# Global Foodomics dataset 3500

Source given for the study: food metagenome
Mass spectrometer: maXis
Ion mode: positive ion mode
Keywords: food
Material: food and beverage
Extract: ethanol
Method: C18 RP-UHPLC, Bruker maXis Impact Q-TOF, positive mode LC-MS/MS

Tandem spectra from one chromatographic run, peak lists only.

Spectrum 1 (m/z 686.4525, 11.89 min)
200.1183 4
394.2386 3
452.2860 4
533.3378 3
591.3715 4
670.7827 4
671.1175 8
671.4515 5
683.4334 4
686.4509 100

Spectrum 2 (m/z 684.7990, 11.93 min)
394.2401 50
417.2356 51
475.2892 78
533.3289 50
591.3834 71
670.7746 100
671.1273 94
671.4530 95
679.4727 47

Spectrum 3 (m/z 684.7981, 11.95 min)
365.2212 33
394.7333 30
423.2566 37
475.2892 43
476.2892 31
591.3664 32
649.4106 34
670.7828 100
671.1143 87
671.4562 50

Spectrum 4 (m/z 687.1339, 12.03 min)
135.0052 2
157.1051 2
438.2892 2
447.2963 2
467.3093 2
670.7869 2
684.4398 2
685.4404 16
687.1357 100

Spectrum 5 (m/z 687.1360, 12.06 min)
175.1319 2
409.2661 2
423.2724 2
429.2778 2
438.2872 3
438.7917 2
505.3329 3
683.4210 2
685.4374 10
687.1351 100

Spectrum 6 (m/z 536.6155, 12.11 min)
176.0615 3
282.2806 20
283.2845 5
284.3339 3
299.3006 4
536.6149 100

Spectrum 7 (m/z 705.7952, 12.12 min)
394.2406 4
423.2600 3
686.8049 4
690.1323 3
690.4579 6
705.7974 100

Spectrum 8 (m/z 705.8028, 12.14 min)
452.2906 3
481.3056 5
533.3250 4
649.4200 4
686.8000 4
690.1278 8
690.4741 3
690.8006 5
705.7995 100

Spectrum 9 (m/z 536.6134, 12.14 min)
281.2864 3
282.2784 10
283.2855 3
536.6149 100

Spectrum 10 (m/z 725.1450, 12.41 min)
603.5292 20
625.5040 10
626.5206 9
661.5411 15
685.4344 10
706.1579 9
709.4693 8
709.8097 9
723.4995 12
725.1487 100

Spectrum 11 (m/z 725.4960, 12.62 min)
405.3002 7
603.5386 16
604.5341 7
605.5434 8
625.5186 15
626.5168 16
661.5374 44
685.4283 9
723.4961 17
725.4955 100

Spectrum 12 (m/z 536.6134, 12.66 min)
282.2773 5
536.6130 100

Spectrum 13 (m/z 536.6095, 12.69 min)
282.2916 4
536.6144 100

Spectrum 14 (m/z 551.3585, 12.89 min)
549.3215 9
551.3572 100
